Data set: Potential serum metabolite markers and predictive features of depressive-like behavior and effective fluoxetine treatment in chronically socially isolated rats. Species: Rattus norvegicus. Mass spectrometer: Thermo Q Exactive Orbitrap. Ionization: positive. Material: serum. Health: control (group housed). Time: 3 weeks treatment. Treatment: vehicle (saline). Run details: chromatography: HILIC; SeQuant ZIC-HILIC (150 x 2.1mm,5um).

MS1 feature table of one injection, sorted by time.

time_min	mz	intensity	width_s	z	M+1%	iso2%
0.11	84.0572	4.0e5	10	-	-	-
0.17	105.0422	3.0e5	49	-	-	-
0.17	148.9932	5.5e4	39	-	-	-
0.23	83.0580	3.9e5	25	-	-	-
0.23	83.0686	6.2e4	14	-	-	-
0.35	83.0687	4.0e4	29	-	-	-
0.41	88.0392	5.6e5	32	-	-	-
0.41	84.0573	4.3e5	36	-	-	-
0.41	67.0417	1.3e5	22	1	5	-
0.41	83.0659	5.3e4	36	-	-	-
0.41	83.0495	3.4e4	29	-	-	-
0.47	70.0652	3.6e4	39	-	-	-
0.53	83.0539	6.1e4	39	-	-	-
0.53	81.0426	3.2e4	46	-	-	-
0.64	83.0687	5.4e4	18	-	-	-
0.64	83.0406	3.7e4	29	-	-	-
0.82	898.7824	2.7e5	24	-	-	-
0.88	671.5736	1.3e6	10	1	50	-
0.88	706.6108	8.7e5	14	1	48	-
0.88	599.5021	1.3e5	21	-	-	-
0.94	317.2104	1.2e6	14	-	-	-
0.94	315.1948	1.0e6	10	-	-	-
0.94	319.2260	1.0e6	14	-	-	-
0.94	131.0853	8.2e5	21	-	-	-
0.94	152.0704	7.9e5	14	-	-	-
0.94	295.2261	7.1e5	10	-	-	-
0.94	335.2208	6.9e5	14	-	-	-
0.94	175.1479	6.7e5	21	-	-	-
0.94	119.0854	6.3e5	14	-	-	-
0.94	299.1998	5.5e5	17	-	-	-
0.94	351.2155	4.8e5	10	-	-	-
0.94	333.2052	4.8e5	10	-	-	-
0.94	121.1010	4.4e5	14	-	-	-
0.94	277.2156	4.4e5	17	-	-	-
0.94	135.1166	4.4e5	10	-	-	-
0.94	133.1010	4.2e5	10	-	-	-
0.94	115.0541	4.0e5	14	-	-	-
0.94	165.0908	4.0e5	14	-	-	-
0.94	282.2785	3.7e5	14	-	-	-
0.94	129.0697	3.7e5	17	-	-	-
0.94	200.1642	3.3e5	17	-	-	-
0.94	309.2053	3.1e5	14	-	-	-
0.94	128.1068	3.0e5	17	-	-	-
0.94	337.2364	2.8e5	17	-	-	-
0.94	384.3465	2.8e5	24	-	-	-
0.94	207.0568	2.3e5	20	-	-	-
0.94	151.1115	2.0e5	10	-	-	-
0.94	132.0806	2.0e5	17	-	-	-
0.94	219.1740	2.0e5	13	-	-	-
0.94	846.7516	1.8e5	17	1	56	-
0.94	137.0959	1.5e5	20	-	-	-
0.94	151.0751	1.1e5	17	-	-	-
0.94	328.2337	1.1e5	21	-	-	-
0.99	512.4144	1.2e6	17	-	-	-
0.99	251.1847	8.1e5	17	-	-	-
0.99	171.1489	5.0e5	17	-	-	-
0.99	293.2104	3.8e5	10	-	-	-
0.99	123.0802	3.6e5	13	-	-	-
0.99	614.4817	3.5e5	21	-	-	-
0.99	212.1277	3.2e5	10	-	-	-
0.99	168.1016	3.0e5	20	-	-	-
0.99	128.0619	2.9e5	21	-	-	-
0.99	600.4663	2.8e5	21	-	-	-
0.99	235.1687	2.5e5	13	-	-	-
0.99	83.0493	2.1e5	21	-	-	-
0.99	139.1115	2.1e5	20	-	-	-
0.99	194.1173	1.9e5	17	-	-	-
0.99	125.0959	1.6e5	21	-	-	-
0.99	250.1432	1.5e5	17	-	-	-
0.99	167.1064	1.3e5	28	-	-	-
0.99	237.1479	1.2e5	24	-	-	-
0.99	139.0752	1.0e5	21	-	-	-
0.99	345.2409	9.9e4	24	-	-	-
0.99	391.2834	7.0e4	24	-	-	-
1.05	60.0446	1.6e6	14	-	-	-
1.05	179.1175	1.2e6	10	-	-	-
1.05	104.1068	1.2e6	14	-	-	-
1.05	146.0598	1.1e6	10	-	-	-
1.05	84.0572	9.8e5	17	-	-	-
1.05	61.0398	7.6e5	14	-	-	-
1.05	874.7830	7.5e5	17	1	59	-
1.05	114.0912	7.3e5	21	-	-	-
1.05	226.1433	5.3e5	10	-	-	-
1.05	876.7973	4.3e5	21	-	-	-
1.05	627.5335	3.9e5	21	-	-	-
1.05	848.7668	3.6e5	17	-	-	-
1.05	126.0911	2.5e5	14	-	-	-
1.05	67.0417	2.4e5	17	-	-	-
1.05	101.0708	2.0e5	21	-	-	-
1.05	180.1015	1.6e5	21	-	-	-
1.05	166.0860	1.4e5	21	-	-	-
1.05	102.0660	1.3e5	24	-	-	-
1.05	182.1173	9.3e4	10	-	-	-
1.11	210.1484	1.6e6	14	-	-	-
1.11	208.1328	8.0e5	14	-	-	-
1.11	163.0306	6.7e5	28	-	-	-
1.11	179.0255	5.9e5	28	-	-	-
1.11	206.1171	3.6e5	14	-	-	-
1.11	170.1172	2.5e5	14	-	-	-
1.11	144.0805	1.4e5	21	-	-	-
1.11	250.1794	1.1e5	11	-	-	-
1.11	234.1484	1.1e5	11	-	-	-
1.11	178.1223	9.1e4	11	-	-	-
1.17	124.1119	1.3e6	11	-	-	-
1.17	207.0382	1.2e6	11	1	15	-
1.17	179.0433	5.7e5	31	1	14	-
1.17	142.0775	5.7e5	28	-	-	-
1.17	223.1688	4.8e5	11	-	-	-
1.17	204.0571	3.1e5	14	-	-	-
1.17	167.1176	1.8e5	14	-	-	-
1.17	153.0656	1.6e5	14	-	-	-
1.17	150.0911	1.1e5	14	-	-	-
1.17	108.0806	8.1e4	21	-	-	-
1.23	386.1355	5.2e5	21	-	-	-
1.23	301.2152	5.0e5	14	-	-	-
1.23	236.0832	4.4e5	14	-	-	-
1.23	151.0863	3.3e5	14	-	-	-
1.23	216.1015	3.0e5	14	-	-	-
1.23	389.1358	3.3e4	14	-	-	-
1.28	183.1013	1.1e6	14	-	-	-
1.28	158.0961	2.9e5	17	-	-	-
1.28	177.1019	2.3e5	14	-	-	-
1.28	111.0551	1.9e5	14	-	-	-
1.28	324.2161	1.9e5	28	-	-	-
1.28	205.0968	1.2e5	24	-	-	-
1.28	178.0859	1.0e5	21	-	-	-
1.28	130.0609	9.2e4	18	-	-	-
1.28	85.0395	5.4e4	14	-	-	-
1.34	238.0624	6.0e5	14	-	-	-
1.34	165.1019	3.0e5	14	-	-	-
1.34	155.0700	2.5e5	14	-	-	-
1.34	335.2207	2.4e5	14	-	-	-
1.34	138.0547	1.7e5	20	-	-	-
1.34	386.2535	1.4e5	17	-	-	-
1.34	228.1590	1.4e5	14	-	-	-
1.34	155.1176	1.2e5	17	-	-	-
1.34	353.2311	1.1e5	10	-	-	-
1.40	212.1488	7.3e5	14	-	-	-
1.40	207.0382	6.5e5	14	-	-	-
1.40	141.0696	5.2e5	28	-	-	-
1.40	166.0860	5.2e5	14	-	-	-
1.40	200.0914	3.6e5	28	-	-	-
1.40	130.0649	3.5e5	20	-	-	-
1.40	120.0806	2.5e5	17	-	-	-
1.40	208.0965	2.5e5	14	-	-	-
1.40	193.0420	2.1e5	17	-	-	-
1.40	241.0761	2.0e5	17	-	-	-
1.40	200.1277	1.9e5	17	-	-	-
1.40	322.2004	1.9e5	24	-	-	-
1.40	252.1588	1.7e5	14	-	-	-
1.40	60.0186	1.7e5	17	-	-	-
1.40	154.0860	1.4e5	40	-	-	-
1.40	242.0622	1.1e5	23	-	-	-
1.40	222.1124	1.1e5	14	-	-	-
1.40	214.1434	1.1e5	17	-	-	-
1.40	228.1226	1.1e5	37	-	-	-
1.40	235.1689	9.2e4	10	-	-	-
1.40	296.1850	8.2e4	20	-	-	-
1.40	267.1709	7.6e4	30	-	-	-
1.40	372.2731	5.7e4	14	-	-	-
1.40	117.0697	4.9e4	17	-	-	-
1.40	243.0730	4.8e4	23	-	-	-
1.40	109.1010	3.8e4	14	-	-	-
1.46	151.0962	1.4e6	16	-	-	-
1.46	168.1227	8.3e5	16	-	-	-
1.46	140.1067	6.5e5	13	-	-	-
1.46	130.0861	4.4e5	126	1	9	-
1.46	74.0963	4.1e5	44	-	-	-
1.46	563.2640	3.4e5	13	-	-	-
1.46	184.0965	3.4e5	13	-	-	-
1.46	214.1070	1.8e5	23	-	-	-
1.46	251.1846	1.8e5	23	-	-	-
1.46	158.1173	9.8e4	20	-	-	-
1.46	240.1223	8.3e4	23	-	-	-
1.46	103.9550	4.7e4	57	-	-	-
1.51	300.2009	1.0e6	10	-	-	-
1.51	235.1073	6.5e5	13	-	-	-
1.51	226.1434	6.0e5	13	-	-	-
1.51	351.2158	5.3e5	13	-	-	-
1.51	194.0809	5.0e5	13	-	-	-
1.51	297.1438	4.3e5	20	-	-	-
1.51	315.1947	3.5e5	10	-	-	-
1.51	186.1121	3.4e5	20	-	-	-
1.51	143.0812	2.8e5	27	-	-	-
1.51	212.1278	1.9e5	16	-	-	-
1.51	255.1119	1.5e5	23	-	-	-
1.51	251.1268	1.2e5	17	-	-	-
1.51	211.1073	1.0e5	16	-	-	-
1.51	244.1173	9.1e4	20	-	-	-
1.56	119.0602	1.3e6	13	-	-	-
1.56	146.0808	1.3e6	13	-	-	-
1.56	86.0598	9.8e5	13	-	-	-
1.56	60.0446	8.0e5	56	-	-	-
1.56	283.1743	6.6e5	10	-	-	-
1.56	120.0442	6.6e5	10	-	-	-
1.56	209.0916	5.0e5	10	-	-	-
1.56	158.0809	4.7e5	13	-	-	-
1.56	83.0576	4.4e5	30	-	-	-
1.56	172.0965	4.1e5	13	-	-	-
1.56	136.0754	4.1e5	13	-	-	-
1.56	125.0707	4.0e5	10	-	-	-
1.56	208.1328	3.8e5	13	-	-	-
1.56	137.0707	2.9e5	20	-	-	-
1.56	198.1122	2.6e5	20	-	-	-
1.56	299.1381	2.6e5	23	-	-	-
1.56	112.0755	2.5e5	13	-	-	-
1.56	124.0754	2.4e5	13	-	-	-
1.56	227.1383	2.3e5	13	-	-	-
1.56	201.1019	2.3e5	16	-	-	-
1.56	80.0494	2.2e5	13	-	-	-
1.56	155.0812	2.1e5	13	-	-	-
1.56	130.0497	2.1e5	13	-	-	-
1.56	79.0412	2.0e5	16	-	-	-
1.56	152.0703	1.8e5	26	-	-	-
1.56	251.1383	1.7e5	23	-	-	-
1.56	183.1124	1.6e5	10	-	-	-
1.56	144.0653	1.6e5	16	-	-	-
1.56	144.1017	1.5e5	16	-	-	-
1.56	156.1016	1.4e5	20	-	-	-
1.56	125.0960	1.3e5	10	-	-	-
1.56	142.0860	1.3e5	13	-	-	-
1.56	170.0809	1.3e5	10	-	-	-
1.56	140.0704	1.3e5	16	-	-	-
1.56	182.0809	8.4e4	23	-	-	-
1.56	260.1486	5.3e4	13	-	-	-
1.62	162.0547	1.5e6	13	-	-	-
1.62	251.0843	1.0e6	10	-	-	-
1.62	225.1229	5.0e5	13	-	-	-
1.62	151.0863	4.5e5	19	-	-	-
1.62	213.1230	3.4e5	13	-	-	-
1.62	169.0968	3.2e5	13	-	-	-
1.62	61.0398	3.0e5	26	-	-	-
1.62	141.0656	2.3e5	16	-	-	-
1.62	188.0914	2.2e5	10	-	-	-
1.62	181.0968	2.0e5	13	-	-	-
1.62	128.1067	1.8e5	16	-	-	-
1.62	188.0702	1.7e5	16	-	-	-
1.62	110.0599	1.6e5	13	-	-	-
1.62	128.0703	1.3e5	19	-	-	-
1.62	165.0754	1.3e5	16	-	-	-
1.62	301.1176	9.3e4	16	-	-	-
1.62	76.0393	6.6e4	23	-	-	-
1.62	83.0507	6.6e4	26	-	-	-
1.62	139.1188	5.7e4	99	-	-	-
1.62	83.0803	4.5e4	29	-	-	-
1.62	119.0894	4.3e4	23	-	-	-
1.67	177.1019	1.0e6	13	-	-	-
1.67	281.0584	8.4e5	20	-	-	-
1.67	104.0704	6.0e5	13	-	-	-
1.67	206.0445	2.0e5	16	-	-	-
1.67	161.0707	1.9e5	30	-	-	-
1.67	83.0567	1.8e5	23	-	-	-
1.67	241.0757	1.3e5	26	-	-	-
1.67	151.0751	9.9e4	13	-	-	-
1.67	225.0693	9.7e4	23	-	-	-
1.67	122.0598	4.9e4	20	-	-	-
1.67	141.1133	3.5e4	23	-	-	-
1.67	608.3840	3.4e4	19	-	-	-
1.73	239.1385	1.6e6	10	1	12	-
1.73	144.9819	1.6e6	26	-	-	-
1.73	195.1125	3.8e5	13	-	-	-
1.73	134.0962	3.4e5	10	-	-	-
1.73	135.0914	1.4e5	13	-	-	-
1.73	246.1329	1.2e5	10	-	-	-
1.73	82.0416	6.4e4	60	-	-	-
1.73	171.1376	6.0e4	50	-	-	-
1.78	202.1068	1.1e6	13	-	-	-
1.78	184.0964	6.0e5	13	-	-	-
1.78	126.0911	4.4e5	26	-	-	-
1.78	96.0441	4.2e5	10	-	-	-
1.78	171.1124	2.5e5	16	-	-	-
1.78	149.1071	2.1e5	13	-	-	-
1.78	167.0812	8.6e4	29	-	-	-
1.78	83.0758	3.5e4	17	-	-	-
1.84	205.1332	3.9e5	13	-	-	-
1.84	135.0551	2.7e5	10	-	-	-
1.84	133.0758	1.6e5	10	-	-	-
1.84	121.0758	8.0e4	13	-	-	-
1.84	168.0652	7.4e4	36	-	-	-
1.84	207.1488	4.3e4	13	-	-	-
1.84	117.0737	3.4e4	20	-	-	-
1.89	476.3056	8.3e5	13	1	21	-
1.89	255.0645	3.8e5	13	-	-	-
1.89	219.1124	3.6e5	13	-	-	-
1.89	468.2252	2.1e5	13	-	-	-
1.95	162.0547	1.5e6	10	-	-	-
1.95	130.0650	5.1e5	13	-	-	-
1.95	61.0398	2.9e5	16	-	-	-
1.95	475.3340	2.8e5	10	-	-	-
1.95	199.1073	2.4e5	20	-	-	-
1.95	166.0488	1.7e5	26	-	-	-
1.95	102.0548	1.4e5	16	-	-	-
1.95	114.0101	7.2e4	13	-	-	-
2.00	408.2036	1.3e6	10	-	-	-
2.00	125.1071	3.8e5	13	-	-	-
2.00	173.1282	3.0e5	16	-	-	-
2.00	190.0495	2.3e5	26	-	-	-
2.00	224.1210	2.3e5	30	-	-	-
2.00	224.0490	1.8e5	26	-	-	-
2.00	209.0432	1.6e5	26	-	-	-
2.00	129.0652	1.1e5	20	-	-	-
2.00	116.1068	1.0e5	49	-	-	-
2.00	390.3358	9.0e4	36	-	-	-
2.00	542.8231	6.6e4	39	-	-	-
2.00	101.0370	5.5e4	26	-	-	-
2.00	224.0126	5.0e4	33	-	-	-
2.00	89.0377	4.8e4	29	-	-	-
2.05	520.3317	7.8e5	13	1	29	-
2.05	221.1101	3.9e5	16	-	-	-
2.05	207.0489	3.8e5	19	-	-	-
2.05	224.0626	2.6e5	36	-	-	-
2.05	143.0853	2.2e5	29	-	-	-
2.05	182.0362	1.6e5	23	-	-	-
2.05	128.0816	1.6e5	13	-	-	-
2.05	110.0199	9.9e4	26	-	-	-
2.05	144.0566	9.4e4	26	-	-	-
2.05	156.0805	7.2e4	26	-	-	-
2.05	91.9499	5.7e4	23	-	-	-
2.05	343.3388	5.2e4	29	-	-	-
2.05	98.9993	5.1e4	19	-	-	-
2.05	142.0649	4.9e4	73	-	-	-
2.05	180.0386	4.6e4	39	-	-	-
2.05	535.4220	3.2e4	23	-	-	-
2.11	374.1369	1.6e6	10	-	-	-
2.11	224.0685	8.1e5	23	1	26	83
2.11	83.0575	5.7e5	29	-	-	-
2.11	166.0370	4.3e5	20	-	-	-
2.11	486.1777	3.8e5	13	-	-	-
2.11	164.0737	2.6e5	10	-	-	-
2.11	224.0587	2.0e5	30	-	-	-
2.11	207.0435	1.9e5	19	-	-	-
2.11	125.0101	1.7e5	13	-	-	-
2.11	125.0204	1.4e5	23	-	-	-
2.11	171.0801	1.3e5	19	-	-	-
2.11	368.4238	8.8e4	30	-	-	-
2.11	285.0973	8.3e4	16	-	-	-
2.11	169.0360	4.4e4	19	-	-	-
2.11	65.0378	4.1e4	13	-	-	-
2.11	105.0441	3.9e4	33	-	-	-
2.16	165.0463	1.1e6	26	-	-	-
2.16	151.0306	9.0e5	26	1	11	25
2.16	128.0618	8.8e5	26	-	-	-
2.16	191.0432	6.8e5	23	1	18	-
2.16	248.0831	6.7e5	26	1	17	29
2.16	129.0696	6.1e5	26	1	9	8
2.16	141.0099	6.0e5	26	-	-	-
2.16	447.1588	5.8e5	23	1	31	54
2.16	138.9943	5.3e5	26	-	-	-
2.16	140.0259	5.3e5	26	-	-	-
2.16	115.0540	4.6e5	26	1	14	-
2.16	74.0963	4.5e5	43	-	-	-
2.16	64.0159	3.6e5	69	-	-	-
2.16	154.0774	3.5e5	26	-	-	-
2.16	105.0422	3.0e5	76	-	-	-
2.16	170.0808	2.9e5	23	-	-	-
2.16	168.0804	2.8e5	23	-	-	-
2.16	178.0415	2.3e5	23	-	-	-
2.16	172.0879	2.3e5	23	-	-	-
2.16	140.9913	2.2e5	23	-	-	-
2.16	130.0775	2.1e5	26	-	-	-
2.16	144.0931	2.1e5	26	-	-	-
2.16	152.0259	2.0e5	26	-	-	-
2.16	143.0070	1.9e5	26	-	-	-
2.16	116.0616	1.9e5	26	-	-	-
2.16	251.1022	1.8e5	16	-	-	-
2.16	142.0230	1.7e5	26	-	-	-
2.16	219.1737	1.4e5	16	-	-	-
2.16	136.0616	1.4e5	23	-	-	-
2.16	167.0386	1.0e5	26	-	-	-
2.16	221.1282	9.9e4	23	-	-	-
2.16	138.0096	7.7e4	23	-	-	-
2.16	246.0650	7.7e4	26	-	-	-
2.16	149.0147	7.0e4	26	-	-	-
2.16	143.0727	6.8e4	26	-	-	-
2.16	102.0453	6.2e4	33	-	-	-
2.16	154.0230	5.8e4	19	-	-	-
2.16	63.0220	5.2e4	19	-	-	-
2.16	67.0291	3.9e4	39	-	-	-
2.21	225.0812	1.1e6	36	-	-	-
2.21	534.1445	9.2e5	10	-	-	-
2.21	224.0981	6.8e5	23	1	15	-
2.21	84.0573	6.3e5	59	-	-	-
2.21	227.0781	3.8e5	26	-	-	-
2.21	101.0708	1.7e5	59	-	-	-
2.21	125.0199	1.5e5	26	-	-	-
2.21	311.0685	1.1e5	10	-	-	-
2.21	137.0144	9.3e4	29	-	-	-
2.21	77.0376	7.9e4	26	-	-	-
2.21	679.1619	7.2e4	16	-	-	-
2.27	61.0398	3.1e5	26	-	-	-
2.27	170.0962	9.6e4	46	-	-	-
2.27	168.1016	4.0e4	23	-	-	-
2.33	564.3576	5.2e5	17	1	27	-
2.33	141.1019	1.7e5	13	-	-	-
2.33	239.1481	9.8e4	10	-	-	-
2.33	182.9849	7.0e4	63	-	-	-
2.33	99.0632	3.6e4	10	-	-	-
2.38	160.0966	1.3e5	13	-	-	-
2.38	134.0809	1.2e5	10	-	-	-
2.38	126.0217	9.6e4	10	-	-	-
